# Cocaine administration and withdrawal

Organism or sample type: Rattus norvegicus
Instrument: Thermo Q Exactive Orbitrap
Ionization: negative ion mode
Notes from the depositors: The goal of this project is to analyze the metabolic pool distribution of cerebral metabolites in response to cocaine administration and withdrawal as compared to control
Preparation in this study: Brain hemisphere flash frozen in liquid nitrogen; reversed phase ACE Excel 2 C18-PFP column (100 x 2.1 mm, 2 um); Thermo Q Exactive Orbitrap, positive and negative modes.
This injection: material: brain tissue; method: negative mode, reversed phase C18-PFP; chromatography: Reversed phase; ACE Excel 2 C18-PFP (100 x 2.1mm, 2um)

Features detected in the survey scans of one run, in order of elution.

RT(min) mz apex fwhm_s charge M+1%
6.26 356.1 1.1e4 4 - -
6.26 906.1 9.7e3 2 - -
6.26 372.8 8.5e3 4 - -
6.26 920.8 7.7e3 5 - -
6.26 671.3 7.1e3 2 - -
6.26 935.8 6.9e3 2 - -
6.26 506.9 1.8e4 5 - -
6.26 930.7 1.5e4 4 - -
6.26 286.8 1.5e4 6 - -
6.26 392.7 8.4e3 8 - -
6.26 816.6 7.9e3 3 - -
6.26 895.7 7.8e3 2 - -
6.26 568.4 7.6e3 4 - -
6.27 484.6 3.1e4 4 1 11
6.27 440.6 2.8e4 3 - -
6.27 334.7 2.5e4 5 - -
6.27 356.8 2.4e4 7 - -
6.27 272.8 2.2e4 7 1 6
6.27 824.8 1.7e4 9 - -
6.27 612.8 1.5e4 3 - -
6.27 189.0 1.3e4 8 1 14
6.27 590.6 1.3e4 3 1 25
6.27 228.8 1.1e4 7 - -
6.27 347.9 9.3e3 4 - -
6.27 294.9 9.1e3 4 - -
6.27 264.8 8.6e3 11 - -
6.27 111.1 7.8e3 6 - -
6.27 348.7 7.5e3 6 - -
6.27 389.6 7.2e3 3 - -
6.27 418.7 6.7e3 5 1 30
6.28 370.8 1.5e4 7 - -
6.28 264.4 7.1e3 3 - -
6.28 454.8 7.1e3 5 - -
6.29 101.0 1.1e4 12 - -
6.29 436.9 7.0e3 7 - -
6.29 250.8 1.6e4 8 - -
6.29 167.0 1.3e4 15 1 9
6.29 454.4 8.3e3 3 - -
6.30 439.9 7.7e3 6 - -
6.31 145.0 8.4e3 10 - -
